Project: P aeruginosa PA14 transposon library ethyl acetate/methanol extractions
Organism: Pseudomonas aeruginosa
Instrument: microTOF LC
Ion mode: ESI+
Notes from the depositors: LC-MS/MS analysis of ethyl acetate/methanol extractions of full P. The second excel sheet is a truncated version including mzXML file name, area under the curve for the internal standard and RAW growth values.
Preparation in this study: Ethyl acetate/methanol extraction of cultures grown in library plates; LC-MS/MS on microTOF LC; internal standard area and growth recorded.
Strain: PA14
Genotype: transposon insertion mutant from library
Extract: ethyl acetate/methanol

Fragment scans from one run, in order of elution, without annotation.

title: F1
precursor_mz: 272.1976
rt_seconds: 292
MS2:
272.199 / 100
184.077 / 31
185.082 / 24
186.060 / 21
175.063 / 20
270.183 / 18
159.071 / 15
172.074 / 9
188.069 / 6
162.052 / 6
214.100 / 6
130.063 / 6
213.126 / 6
146.061 / 5
199.126 / 5
200.063 / 5
160.070 / 5
256.138 / 5

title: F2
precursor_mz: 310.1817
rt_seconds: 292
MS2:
184.074 / 100
159.068 / 60
196.077 / 51
162.053 / 40
185.085 / 35
172.075 / 22
210.096 / 22
214.124 / 18
188.073 / 16
158.058 / 14
175.061 / 14
198.092 / 9
242.115 / 9
176.072 / 8
117.059 / 8
156.077 / 8
224.111 / 8
141.059 / 7

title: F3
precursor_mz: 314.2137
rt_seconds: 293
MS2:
314.213 / 100
159.067 / 39
172.076 / 24
184.076 / 18
175.062 / 15
188.071 / 13
158.059 / 10
160.073 / 8
186.089 / 7
162.056 / 7
174.056 / 6
296.205 / 6
202.086 / 6
198.091 / 6
146.059 / 6
216.102 / 5
312.223 / 5
189.076 / 5

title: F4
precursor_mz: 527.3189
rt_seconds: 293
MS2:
527.320 / 100
357.193 / 60
381.263 / 54
211.129 / 53
169.052 / 12
187.054 / 10
382.273 / 9
229.142 / 8
310.244 / 8
70.066 / 7
358.182 / 6
261.161 / 5
129.047 / 5
193.137 / 5
278.210 / 5
317.222 / 5
212.143 / 4

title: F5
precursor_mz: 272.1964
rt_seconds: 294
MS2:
272.196 / 100
159.066 / 42
184.075 / 33
186.055 / 28
185.083 / 23
270.178 / 22
175.066 / 19
188.073 / 18
160.067 / 15
192.067 / 13
162.044 / 11
161.064 / 11
146.057 / 10
228.101 / 9
145.053 / 8
172.077 / 8
240.106 / 7
200.126 / 6

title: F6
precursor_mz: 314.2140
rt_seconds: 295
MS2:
314.212 / 100
159.068 / 39
172.073 / 25
175.062 / 21
188.071 / 17
184.075 / 12
162.054 / 11
158.060 / 11
198.090 / 8
176.067 / 8
146.060 / 8
160.074 / 7
174.055 / 7
296.199 / 7
202.086 / 7
212.106 / 6
189.075 / 5
312.230 / 4

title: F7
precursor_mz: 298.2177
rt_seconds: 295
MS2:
298.217 / 100
184.076 / 30
172.075 / 24
159.069 / 16
185.084 / 14
173.082 / 8
186.091 / 5
296.200 / 5
198.093 / 4
176.071 / 4
211.099 / 3
240.145 / 3
160.073 / 3
168.081 / 3
210.098 / 3
214.111 / 2
183.067 / 2
175.056 / 2

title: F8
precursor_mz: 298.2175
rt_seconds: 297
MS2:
298.218 / 100
184.074 / 25
172.078 / 19
159.067 / 18
185.084 / 16
296.200 / 7
198.089 / 6
186.091 / 5
183.065 / 5
210.091 / 4
160.071 / 3
173.079 / 3
168.079 / 3
211.097 / 2
200.103 / 2
174.055 / 2
146.059 / 2
175.061 / 2

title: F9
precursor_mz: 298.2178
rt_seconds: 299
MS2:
298.217 / 100
184.075 / 27
172.076 / 19
159.069 / 18
185.081 / 15
186.090 / 6
296.201 / 4
160.076 / 4
168.082 / 2
146.061 / 2
173.078 / 2
198.097 / 2
211.098 / 2
182.096 / 1
215.094 / 1
199.097 / 1
175.060 / 1
226.117 / 1

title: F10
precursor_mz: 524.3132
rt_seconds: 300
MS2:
357.191 / 100
211.131 / 71
381.260 / 61
153.127 / 21
351.094 / 11
185.004 / 10
371.114 / 10
159.064 / 8
385.219 / 8
382.265 / 8
383.275 / 8
477.295 / 8
171.001 / 7
409.162 / 7
105.047 / 7
361.222 / 7
415.465 / 7
337.107 / 6

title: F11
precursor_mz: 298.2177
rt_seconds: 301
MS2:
298.218 / 100
159.068 / 34
184.076 / 31
185.083 / 25
172.076 / 24
186.088 / 14
168.079 / 6
198.091 / 5
160.073 / 5
296.200 / 4
173.080 / 4
158.062 / 4
210.094 / 3
183.070 / 2
199.091 / 2
214.115 / 1
197.089 / 1
170.060 / 1

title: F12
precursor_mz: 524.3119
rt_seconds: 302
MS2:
381.261 / 100
357.192 / 98
211.132 / 45
187.056 / 27
263.043 / 23
171.145 / 14
245.027 / 14
382.254 / 12
320.123 / 12
433.240 / 12
136.122 / 11
147.064 / 11
196.042 / 11
270.126 / 11
374.156 / 11
409.185 / 11
247.140 / 10
199.127 / 10

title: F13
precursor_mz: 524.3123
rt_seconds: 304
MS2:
357.187 / 100
381.261 / 78
211.136 / 62
169.045 / 16
187.054 / 15
135.112 / 14
171.142 / 14
425.214 / 9
85.029 / 9
209.088 / 8
221.109 / 8
270.189 / 8
313.091 / 7
329.161 / 7
507.187 / 7
203.004 / 7
263.117 / 7
330.133 / 7

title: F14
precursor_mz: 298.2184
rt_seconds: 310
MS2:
298.218 / 100
184.076 / 43
159.068 / 23
172.075 / 21
185.083 / 21
186.088 / 7
168.081 / 5
198.092 / 4
173.084 / 3
160.074 / 2
146.059 / 1
187.095 / 1
228.140 / 1
212.105 / 1

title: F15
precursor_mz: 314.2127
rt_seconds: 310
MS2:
314.211 / 100
159.067 / 37
175.062 / 24
188.069 / 18
184.077 / 17
172.077 / 14
162.059 / 13
198.089 / 11
186.085 / 11
146.060 / 10
176.070 / 10
174.055 / 8
158.060 / 6
183.066 / 6
197.083 / 6
160.073 / 5
147.068 / 5
226.121 / 4

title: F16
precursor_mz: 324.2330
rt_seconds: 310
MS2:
324.231 / 100
172.074 / 38
160.072 / 19
159.068 / 17
184.073 / 15
198.090 / 13
173.086 / 11
199.099 / 11
183.066 / 6
185.084 / 6
226.116 / 6
187.090 / 6
186.094 / 5
146.053 / 5
225.112 / 5
211.102 / 5
133.067 / 4
210.094 / 4

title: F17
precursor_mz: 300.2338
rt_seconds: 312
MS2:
300.234 / 100
298.219 / 36
159.068 / 18
184.075 / 16
172.076 / 14
185.082 / 11
186.088 / 5
160.074 / 2
173.079 / 2
168.082 / 1
158.061 / 1
198.090 / 1
199.095 / 1
146.061 / 1

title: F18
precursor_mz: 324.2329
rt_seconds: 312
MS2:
324.233 / 100
172.076 / 73
198.092 / 45
159.067 / 38
199.100 / 31
184.075 / 25
160.072 / 22
185.084 / 22
226.116 / 9
120.043 / 9
210.094 / 9
191.036 / 8
183.073 / 8
200.106 / 7
173.081 / 7
186.093 / 6
146.026 / 5
190.034 / 5

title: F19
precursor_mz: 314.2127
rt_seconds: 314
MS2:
314.212 / 100
159.068 / 26
175.063 / 22
198.092 / 16
188.072 / 14
186.088 / 13
162.056 / 12
184.076 / 11
174.059 / 9
183.068 / 8
172.074 / 7
158.059 / 7
185.081 / 6
146.056 / 6
189.077 / 5
240.139 / 5
227.095 / 5
202.089 / 5

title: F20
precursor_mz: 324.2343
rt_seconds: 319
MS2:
324.234 / 100
198.092 / 44
172.074 / 43
184.074 / 25
159.069 / 25
185.081 / 13
160.076 / 10
186.089 / 10
224.106 / 8
199.096 / 8
212.110 / 6
146.030 / 5
161.088 / 5
183.065 / 4
173.090 / 4
210.090 / 4
254.162 / 3
213.114 / 3

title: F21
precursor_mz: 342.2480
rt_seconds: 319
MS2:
342.244 / 100
340.230 / 35
159.068 / 30
172.075 / 27
198.095 / 25
184.076 / 15
162.050 / 14
187.061 / 11
158.060 / 10
186.091 / 10
175.064 / 10
160.078 / 10
212.103 / 9
238.124 / 8
230.117 / 8
196.072 / 8
173.078 / 6
123.114 / 6

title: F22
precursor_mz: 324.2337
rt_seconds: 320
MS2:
324.232 / 100
198.090 / 53
172.075 / 51
184.076 / 25
159.071 / 22
185.081 / 12
173.083 / 12
199.098 / 12
160.074 / 9
186.089 / 9
200.107 / 8
183.068 / 8
226.119 / 6
212.104 / 5
213.116 / 4
225.110 / 4
163.027 / 4
296.193 / 3

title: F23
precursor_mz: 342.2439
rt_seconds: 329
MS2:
342.243 / 100
159.069 / 14
172.074 / 10
175.065 / 10
244.129 / 9
186.086 / 7
158.056 / 7
340.232 / 7
188.071 / 7
176.070 / 6
174.052 / 5
160.078 / 5
200.106 / 5
198.086 / 5
184.074 / 5
212.109 / 5
324.221 / 4
199.099 / 4

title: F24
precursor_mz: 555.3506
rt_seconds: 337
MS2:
555.351 / 100
211.131 / 56
409.296 / 43
357.191 / 41
553.339 / 38
407.276 / 24
385.222 / 22
239.166 / 13
410.301 / 12
187.051 / 11
408.275 / 9
169.046 / 8
237.145 / 7
270.181 / 6
213.126 / 5
286.180 / 5
383.196 / 5
212.129 / 4

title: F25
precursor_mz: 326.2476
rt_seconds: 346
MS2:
326.246 / 100
159.067 / 73
185.082 / 44
184.075 / 42
172.078 / 28
168.079 / 27
190.031 / 21
109.096 / 15
144.050 / 13
182.094 / 12
186.090 / 12
217.080 / 10
199.100 / 9
183.179 / 9
231.086 / 9
324.228 / 9
173.082 / 8
137.000 / 8

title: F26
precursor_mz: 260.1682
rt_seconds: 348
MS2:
260.169 / 100
175.063 / 43
244.174 / 24
147.068 / 16
146.058 / 13
176.066 / 13
159.069 / 10
246.175 / 10
186.081 / 8
230.156 / 8
174.082 / 8
190.075 / 8
187.056 / 7
189.075 / 7
201.102 / 7
258.161 / 6
172.078 / 6
160.070 / 5

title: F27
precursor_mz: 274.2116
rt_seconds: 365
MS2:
274.215 / 100
259.196 / 25
258.187 / 21
272.196 / 12
159.072 / 9
188.070 / 8
214.085 / 6
217.146 / 6
244.165 / 6
176.063 / 6
151.048 / 5
189.074 / 5
260.196 / 5
147.064 / 5
146.056 / 4
186.059 / 4
172.085 / 4
202.059 / 4

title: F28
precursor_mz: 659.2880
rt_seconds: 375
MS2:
659.283 / 100
352.205 / 11
300.001 / 10
173.082 / 8
143.072 / 8
645.108 / 8
272.204 / 7
296.215 / 7
286.176 / 6
353.306 / 6
276.946 / 5

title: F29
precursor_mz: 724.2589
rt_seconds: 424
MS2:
683.234 / 100
685.438 / 95
685.233 / 40
684.234 / 32
686.441 / 31
667.197 / 16
686.241 / 12
333.033 / 10
361.045 / 6
399.079 / 6
415.101 / 6
627.163 / 6
668.199 / 6
669.197 / 6
579.527 / 4
359.050 / 4
241.191 / 4
417.102 / 3

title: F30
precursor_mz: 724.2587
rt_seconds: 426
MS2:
685.441 / 100
683.235 / 71
686.447 / 40
685.239 / 39
684.246 / 26
667.204 / 13
686.246 / 5
669.195 / 4
627.170 / 4
651.167 / 4
415.114 / 4
687.448 / 3
607.393 / 3
399.073 / 3
433.124 / 3
722.357 / 3
417.104 / 3
335.035 / 3

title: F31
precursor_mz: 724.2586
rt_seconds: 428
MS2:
685.439 / 100
686.441 / 29
683.239 / 11
685.236 / 8
684.236 / 6
667.201 / 4
686.232 / 2
415.105 / 2
687.442 / 2

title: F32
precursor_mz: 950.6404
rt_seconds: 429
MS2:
286.182 / 100
288.196 / 91
287.185 / 24
289.201 / 18

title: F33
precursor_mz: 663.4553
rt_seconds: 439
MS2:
495.267 / 100
551.332 / 86
439.205 / 48
383.142 / 39
607.391 / 25
496.270 / 21
552.341 / 20
440.204 / 17
327.076 / 10
608.395 / 8
553.335 / 7
307.118 / 4
609.395 / 4
384.148 / 4
497.275 / 3
363.168 / 3
623.296 / 3
312.336 / 2

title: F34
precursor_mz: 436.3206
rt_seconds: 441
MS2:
436.321 / 100
421.292 / 6
380.266 / 5
184.891 / 4
324.207 / 3
351.236 / 3
422.313 / 3
365.242 / 3
379.261 / 3
344.981 / 3
352.193 / 3
433.348 / 3

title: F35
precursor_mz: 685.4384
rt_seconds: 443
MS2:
685.434 / 100
628.155 / 1

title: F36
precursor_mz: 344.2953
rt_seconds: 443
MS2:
328.261 / 100
329.263 / 28
174.047 / 11
217.135 / 11
190.118 / 10
342.251 / 10
330.259 / 9

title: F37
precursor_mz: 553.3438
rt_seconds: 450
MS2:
497.278 / 100
550.629 / 66
551.635 / 44
498.282 / 29
441.224 / 18
499.294 / 12
551.439 / 8
185.099 / 6
258.141 / 6
383.345 / 6
286.183 / 5
484.128 / 5
516.198 / 5
523.406 / 5
457.357 / 5
537.381 / 5
123.121 / 5
297.336 / 5

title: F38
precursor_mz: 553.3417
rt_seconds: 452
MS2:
550.628 / 100
298.341 / 31
551.632 / 24
497.285 / 15
89.054 / 11
260.138 / 11
551.355 / 9
296.325 / 8
538.533 / 8
261.161 / 7
166.011 / 6
259.145 / 6
515.278 / 5

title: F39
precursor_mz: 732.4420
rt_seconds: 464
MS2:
732.442 / 100
526.274 / 55
258.151 / 20
527.279 / 12
470.216 / 10
508.260 / 9
426.175 / 9
676.376 / 8
677.386 / 7
191.142 / 6
370.121 / 6
452.204 / 6
159.066 / 5
240.138 / 5
459.266 / 5
216.143 / 4
286.181 / 4
338.110 / 4

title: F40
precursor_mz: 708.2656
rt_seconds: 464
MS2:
667.240 / 100
669.236 / 43
668.247 / 22
651.207 / 15
670.241 / 11
433.117 / 10
333.060 / 9
653.206 / 8
383.083 / 7
299.037 / 7
399.117 / 7
317.037 / 6
385.081 / 6
652.194 / 5
315.063 / 5
415.107 / 4
654.203 / 4
461.068 / 4

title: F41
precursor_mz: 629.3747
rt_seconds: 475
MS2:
629.374 / 100
626.595 / 9
586.516 / 9
627.504 / 8
263.205 / 8
277.149 / 7
595.432 / 7
218.916 / 7
610.379 / 7

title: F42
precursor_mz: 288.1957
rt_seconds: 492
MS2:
288.193 / 100
286.177 / 86
175.061 / 66
186.056 / 61
147.067 / 17
187.060 / 17
188.072 / 17
189.072 / 15
159.063 / 12
176.067 / 11
162.049 / 9
198.092 / 8
146.064 / 7
174.054 / 6
200.069 / 6
116.074 / 5
172.076 / 5
115.875 / 5

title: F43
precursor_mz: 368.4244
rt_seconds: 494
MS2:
368.420 / 100
233.123 / 7

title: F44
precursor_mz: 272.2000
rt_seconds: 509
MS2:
272.204 / 100
159.068 / 43
184.075 / 30
173.082 / 24
270.184 / 23
172.081 / 19
185.081 / 13
175.067 / 11
168.088 / 11
177.046 / 10
176.072 / 10
186.089 / 8
